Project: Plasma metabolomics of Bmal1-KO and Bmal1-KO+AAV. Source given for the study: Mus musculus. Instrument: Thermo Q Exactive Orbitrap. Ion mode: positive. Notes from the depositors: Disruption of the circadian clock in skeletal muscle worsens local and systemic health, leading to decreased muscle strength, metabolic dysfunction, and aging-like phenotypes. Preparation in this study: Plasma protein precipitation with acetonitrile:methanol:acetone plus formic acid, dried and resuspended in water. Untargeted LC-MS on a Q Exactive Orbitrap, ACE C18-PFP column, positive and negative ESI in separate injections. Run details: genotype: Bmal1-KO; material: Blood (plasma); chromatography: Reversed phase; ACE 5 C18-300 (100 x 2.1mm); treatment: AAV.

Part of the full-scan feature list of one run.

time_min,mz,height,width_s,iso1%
0.86,383.040,5.1e5,2,-
0.86,352.876,4.0e5,2,-
0.86,399.013,3.8e5,2,-
0.86,275.013,3.3e5,3,-
0.86,131.057,3.1e5,2,-
0.86,270.939,3.1e5,2,-
0.86,367.157,2.9e5,2,-
0.86,361.058,2.9e5,2,-
0.86,397.118,2.3e5,2,-
0.86,133.097,2.1e5,4,-
0.86,429.028,1.9e5,1,-
0.86,364.920,1.8e5,2,-
0.86,370.882,1.7e5,2,-
0.86,339.076,1.6e5,1,-
0.86,279.034,1.4e5,2,-
0.86,366.917,1.3e5,2,-
0.86,205.999,1.3e5,2,-
0.87,318.931,5.7e5,3,-
0.87,350.879,4.8e5,2,-
0.87,320.928,4.7e5,3,-
0.87,127.050,3.7e5,2,-
0.87,163.977,2.0e5,4,-
0.87,143.031,1.8e5,5,-
0.87,162.076,7.4e5,5,-
0.87,241.078,7.3e5,3,-
0.87,247.042,6.6e5,3,-
0.87,361.095,3.4e5,2,-
0.87,113.032,2.4e5,2,-
0.87,348.946,2.3e5,3,-
0.87,392.864,1.8e5,3,-
0.87,160.048,1.6e5,2,-
0.87,157.083,1.6e5,3,-
0.87,441.035,1.5e5,1,-
0.87,397.034,1.4e5,2,-
0.87,84.081,7.3e5,3,-
0.87,160.096,2.2e5,2,-
0.87,135.117,1.4e5,2,-
0.87,376.889,1.3e5,2,-
0.88,215.016,3.1e5,5,-
0.88,213.084,1.9e5,2,-
0.88,191.102,6.4e5,3,6
0.88,351.125,4.9e5,2,-
0.88,182.102,4.1e5,3,-
0.88,130.057,2.7e5,2,-
0.88,115.087,2.4e5,5,-
0.88,215.964,1.2e5,3,-
0.89,155.045,3.5e5,3,-
0.89,103.076,1.4e5,2,-
0.89,162.112,1.2e5,2,-
0.89,165.075,6.8e5,4,-
0.89,301.042,6.5e5,4,-
0.89,111.044,5.3e5,3,-
0.89,81.034,4.9e5,2,-
0.89,307.050,4.1e5,5,-
0.89,182.048,2.9e5,2,-
0.89,147.065,2.5e5,2,-
0.89,206.045,2.4e5,2,-
0.89,131.533,1.6e5,2,-
0.89,204.086,1.5e5,4,-
0.89,165.090,1.3e5,2,-
0.89,156.027,7.9e5,5,-
0.89,105.104,6.3e5,3,-
0.89,245.015,5.5e5,3,-
0.89,277.089,3.4e5,4,-
0.89,222.019,2.8e5,2,-
0.89,176.066,2.5e5,2,-
0.89,225.107,2.2e5,2,-
0.89,166.971,2.2e5,2,-
0.89,83.050,2.1e5,4,-
0.89,327.127,1.6e5,3,-
0.89,249.027,1.3e5,2,-
0.89,290.948,1.2e5,2,-
0.89,159.062,8.9e5,4,-
0.89,87.044,6.7e5,7,-
0.89,150.997,4.1e5,2,-
0.89,345.006,1.8e5,4,-
0.89,117.102,1.6e5,3,-
0.89,192.086,1.2e5,2,-
0.89,167.106,1.2e5,4,-
0.90,231.096,4.0e5,3,-
0.90,323.025,3.0e5,4,-
0.90,127.075,2.5e5,9,-
0.90,121.101,1.6e5,1,-
0.90,135.080,1.4e5,4,-
0.90,246.984,1.3e5,3,-
0.90,404.684,1.3e5,4,-
0.90,97.065,1.2e5,7,-
0.90,286.072,1.7e5,5,-
0.90,329.032,1.6e5,3,-
0.90,247.013,1.6e5,2,-
0.90,131.106,1.6e5,4,-
0.90,293.062,3.0e5,4,-
0.90,278.981,2.4e5,3,-
0.90,268.966,1.8e5,3,-
0.90,252.992,1.7e5,3,-
0.90,83.086,1.6e5,4,-
0.90,376.927,1.5e5,2,-
0.90,392.901,1.2e5,2,-
0.91,231.010,5.9e5,4,-
0.91,176.008,2.7e5,2,-
0.91,117.068,8.8e5,2,-
0.91,160.034,6.3e5,2,-
0.91,192.046,1.2e5,2,-
0.91,286.114,2.8e5,4,-
0.91,300.106,2.7e5,2,-
0.91,325.111,1.7e5,3,-
0.91,322.088,1.5e5,2,-
0.92,101.060,6.8e5,11,-
0.92,197.089,6.7e5,3,-
0.92,112.051,2.5e5,2,-
0.92,139.038,1.7e5,6,-
0.92,200.859,1.4e5,3,-
0.92,394.898,1.4e5,2,-
0.92,134.027,5.1e5,2,-
0.92,263.006,4.6e5,4,-
0.92,120.987,4.0e5,2,-
0.92,124.075,3.8e5,2,-
0.92,147.112,2.3e5,4,-
0.92,136.021,1.4e5,4,-
0.92,136.961,1.3e5,2,-
0.92,180.086,2.5e5,6,-
0.92,153.054,1.4e5,4,-
0.92,98.984,1.3e5,2,-
0.92,101.096,1.2e5,3,-
0.93,273.047,1.0e6,2,11
0.93,198.097,5.9e5,5,-
0.93,257.073,5.5e5,2,-
0.93,296.065,3.0e5,1,-
0.93,139.531,2.4e5,4,-
0.93,372.933,1.9e5,1,-
0.93,365.104,1.7e5,2,-
0.93,220.181,1.4e5,4,-
0.94,241.079,7.4e5,2,12
0.94,334.977,6.1e5,1,-
0.94,319.003,5.1e5,1,-
0.94,257.052,3.8e5,2,-
0.94,299.001,3.1e5,1,-
0.94,356.959,3.1e5,1,-
0.94,283.027,2.6e5,1,-
0.94,336.974,2.3e5,1,-
0.94,350.951,2.0e5,1,-
0.94,173.051,1.9e5,1,-
0.94,340.985,1.7e5,1,-
0.94,314.974,1.6e5,1,-
0.94,292.992,5.6e5,2,-
0.94,441.108,5.4e5,1,-
0.94,531.049,2.4e5,1,-
0.94,537.057,2.0e5,1,-
0.94,321.000,1.8e5,1,-
0.94,521.082,1.5e5,1,-
0.94,223.063,1.4e5,2,-
0.94,457.082,1.3e5,1,-
0.94,499.100,7.1e5,1,-
0.94,141.958,3.7e5,6,-
0.94,158.961,3.2e5,4,-
0.94,90.526,2.6e5,4,-
0.94,152.022,1.5e5,1,-
0.95,493.093,1.0e6,2,21
0.95,515.075,7.3e5,1,19
0.95,184.058,1.4e5,2,-
0.95,435.091,1.3e5,1,-
0.95,130.966,1.2e5,3,-
0.95,115.075,5.2e5,8,-
0.95,72.056,3.7e5,1,-
0.95,252.173,3.4e5,2,-
0.95,203.102,2.7e5,2,-
0.95,373.097,2.4e5,6,-
0.95,509.066,2.4e5,1,-
0.95,136.042,2.0e5,2,-
0.95,159.969,1.5e5,4,-
0.95,148.096,9.5e5,4,-
0.95,136.048,8.2e5,2,-
0.95,266.164,7.1e5,2,-
0.95,120.023,1.7e5,4,-
0.96,370.132,3.2e5,2,-
0.96,584.064,2.9e5,1,-
0.96,555.110,3.2e5,2,-
0.96,348.149,2.3e5,2,-
0.96,278.079,2.2e5,2,-
0.96,215.066,9.3e5,2,-
0.96,205.118,7.0e5,3,-
0.96,157.060,6.5e5,2,-
0.96,749.202,6.2e5,2,20
0.96,353.034,3.0e5,2,-
0.96,553.133,2.7e5,1,-
0.96,342.096,2.4e5,1,-
0.96,81.070,2.3e5,8,-
0.96,571.084,1.4e5,2,-
0.97,562.082,1.1e6,2,21
0.97,778.154,3.0e5,1,-
0.97,534.132,2.6e5,2,-
0.97,236.055,2.5e5,1,-
0.97,149.023,2.5e5,9,-
0.97,115.050,2.3e5,2,-
0.97,210.164,2.2e5,2,-
0.97,119.016,8.8e5,3,-
0.97,447.134,3.7e5,1,-
0.97,99.081,3.6e5,12,-
0.97,287.106,3.3e5,3,-
0.97,136.093,3.3e5,2,-
0.97,83.061,4.4e5,21,-
0.97,87.079,3.2e5,1,-
0.97,825.219,2.7e5,1,-
0.98,533.129,1.0e6,3,-
0.98,200.074,3.6e5,2,-
0.98,279.119,3.1e5,4,-
0.98,339.037,3.0e5,3,-
0.98,244.128,2.4e5,2,-
0.98,638.096,2.8e5,1,-
0.98,258.109,6.9e5,5,-
0.98,245.136,5.8e5,1,-
0.98,262.138,4.9e5,3,-
0.98,240.049,4.2e5,4,-
0.98,292.148,4.0e5,2,-
0.98,901.232,3.1e5,2,-
0.98,144.085,2.7e5,2,-
0.98,931.189,2.1e5,3,-
0.98,194.158,1.8e5,3,-
0.98,330.140,1.0e6,2,-
0.98,117.085,8.4e5,2,-
0.98,629.149,3.6e5,7,-
0.98,104.071,2.8e5,1,-
0.99,424.166,2.9e5,2,-
0.99,86.060,2.7e5,2,-
0.99,190.118,1.0e6,3,8
0.99,115.063,6.2e5,2,-
0.99,269.125,5.1e5,1,-
0.99,231.145,3.4e5,2,-
0.99,645.123,3.3e5,5,-
0.99,333.052,1.1e6,7,-
0.99,406.154,2.4e5,1,-
0.99,152.070,2.3e5,1,-
0.99,246.181,2.1e5,1,-
1.00,930.185,2.9e5,1,-
1.00,213.123,9.3e5,2,-
1.00,609.145,2.7e5,3,-
1.00,296.105,1.1e6,6,18
1.00,155.106,3.4e5,333,-
1.00,373.098,3.1e5,2,-
1.00,201.087,3.0e5,4,-
1.00,88.076,2.5e5,1,-
1.00,293.965,2.1e5,4,-
1.01,292.573,2.5e5,3,-
1.01,921.238,2.2e5,2,-
1.01,293.615,2.1e5,2,-
1.01,185.055,1.9e5,2,-
1.01,262.176,1.8e5,2,-
1.01,249.072,1.5e5,1,-
1.01,623.134,2.4e5,2,-
1.01,299.158,1.8e5,1,-
1.02,163.110,7.2e5,3,-
1.02,139.531,1.8e5,2,-
1.02,355.011,6.9e5,3,-
1.02,279.191,2.0e5,3,-
1.02,649.095,1.8e5,2,-
1.02,257.113,1.8e5,2,-
1.02,121.050,1.7e5,1,-
1.02,156.027,1.7e5,2,-
1.03,143.106,3.6e5,330,-
1.03,129.091,3.1e5,99,-
1.03,178.009,2.0e5,1,-
1.03,116.107,6.1e5,2,-
1.03,359.006,2.5e5,4,-
1.03,166.026,2.5e5,8,-
1.03,195.074,2.5e5,2,-
1.03,256.092,1.8e5,2,-
1.03,237.097,4.1e5,6,-
1.03,75.044,2.8e5,5,-
1.03,647.098,2.6e5,2,-
1.03,169.122,2.1e5,11,-
1.03,70.065,2.0e5,4,-
1.03,129.102,1.6e5,2,-
1.03,359.043,1.2e5,3,-
1.03,84.081,1.0e6,18,-
1.03,371.100,1.0e6,312,-
1.03,357.007,3.9e5,3,-
1.03,353.034,3.1e5,11,-
1.03,102.051,1.8e5,3,-
1.03,639.104,1.5e5,3,-
1.04,126.022,6.1e5,8,-
1.04,337.059,5.4e5,10,-
1.04,176.091,1.6e5,2,-
1.04,176.055,3.5e5,9,-
1.04,112.076,3.0e5,2,-
1.04,168.032,2.5e5,2,-
1.05,115.050,2.9e5,2,-
1.05,158.037,1.6e5,8,-
1.05,137.032,1.5e5,2,-
1.05,279.157,1.5e5,2,-
1.05,83.049,1.4e5,1,-
1.05,159.051,1.9e5,8,-
1.05,349.015,1.5e5,1,-
1.05,72.081,3.8e5,3,-
1.05,86.024,1.9e5,3,-
1.05,201.123,1.7e5,6,-
1.05,197.089,1.3e5,2,-
1.06,76.040,5.2e5,3,-
1.06,126.016,4.5e5,2,-
1.06,350.015,3.3e5,6,-
1.06,231.098,2.7e5,3,-
1.06,183.101,1.9e5,9,-
1.06,191.018,1.4e5,1,-
1.06,167.106,1.3e5,8,-
1.06,104.034,6.3e5,3,-
1.06,372.101,4.0e5,301,-
1.06,203.102,3.4e5,3,-
1.06,132.987,1.4e5,1,-
1.06,134.081,1.3e5,3,-
1.07,293.233,7.6e5,1,14
1.07,274.102,3.5e5,3,-
1.07,147.112,5.6e5,3,-
1.07,244.128,2.5e5,3,-
1.07,188.074,1.5e5,8,-
1.07,165.091,1.5e5,7,-
1.07,87.044,5.4e5,4,-
1.07,217.106,3.4e5,3,-
1.07,111.080,1.9e5,11,-
1.07,100.076,1.8e5,3,-
1.07,159.065,1.5e5,9,-
1.08,173.128,1.1e6,2,8
1.08,215.150,5.1e5,2,-
1.08,148.039,1.4e5,6,-
1.08,192.032,7.0e5,4,-
1.08,85.029,6.3e5,4,-
1.08,117.055,2.9e5,11,-
1.08,135.101,1.2e5,7,-
1.09,219.061,1.3e5,3,-
1.09,146.027,1.2e5,3,-
1.09,178.090,3.4e5,10,12
1.09,256.056,1.4e5,4,-
1.09,171.063,1.3e5,2,-
1.09,205.118,6.9e5,3,5
1.09,153.054,1.7e5,12,-
1.09,185.030,1.3e5,2,-
1.10,176.091,4.0e5,2,-
1.10,318.167,1.8e5,2,-
1.10,272.124,1.8e5,3,-
1.10,117.102,1.5e5,2,-
1.10,233.956,1.2e5,3,-
1.11,256.092,3.1e5,3,-
1.11,79.018,5.0e5,7,-
1.11,86.060,3.0e5,3,-
1.11,197.053,1.6e5,3,-
1.11,159.112,1.3e5,3,-
1.11,346.009,9.9e5,14,26
1.11,85.029,7.2e5,5,-
1.11,175.071,3.6e5,3,-
1.11,158.044,3.2e5,3,-
1.12,217.068,9.6e5,3,6
1.12,261.180,6.5e5,3,13
1.12,225.123,6.0e5,3,17
1.12,247.201,2.5e5,2,-
1.12,229.129,2.3e5,2,-
1.12,233.042,1.6e5,3,-
1.12,275.171,6.3e5,3,12
1.12,305.206,2.3e5,2,-
1.12,109.032,2.1e5,3,-
1.12,137.059,1.6e5,10,-
1.13,273.107,4.3e5,3,-
1.13,166.083,2.4e5,3,-
1.13,180.086,1.6e5,5,-
1.13,367.989,1.3e5,7,-
1.13,194.966,1.3e5,2,-
1.13,189.123,9.2e5,2,9
1.13,128.070,2.4e5,3,-
1.13,197.089,2.2e5,3,-
1.13,172.984,1.5e5,2,-
1.14,163.059,2.0e5,6,-
1.14,86.060,6.1e5,3,-
1.14,198.097,2.8e5,8,-
1.14,125.515,1.4e5,2,-
1.14,89.024,1.0e6,2,-
1.14,79.018,7.8e5,4,-
1.14,180.068,5.9e5,2,-
1.14,146.044,5.6e5,3,-
1.14,88.023,4.8e5,5,-
1.14,128.034,3.4e5,2,-
1.14,99.531,3.3e5,6,-
1.14,178.992,2.3e5,2,-
1.14,276.118,1.6e5,3,-
1.15,199.995,4.0e5,3,-
1.15,249.155,2.3e5,10,-
1.15,290.169,1.3e5,2,-
1.15,213.123,8.7e5,3,-
1.15,229.118,6.0e5,2,5
1.15,244.128,2.7e5,2,-
1.15,246.144,2.2e5,3,-
1.15,206.003,1.8e5,3,-
1.15,221.976,1.3e5,2,-
1.15,146.081,6.1e5,2,-
1.15,255.058,1.3e5,2,-
1.16,148.060,7.8e5,3,-
1.16,170.042,3.5e5,2,-
1.16,230.112,3.4e5,2,-
1.16,308.090,2.5e5,3,-
1.16,149.080,2.5e5,2,-
1.16,269.160,1.2e5,2,-
1.16,171.062,4.5e5,2,-
1.16,119.034,3.8e5,5,-
1.16,106.050,3.6e5,2,-
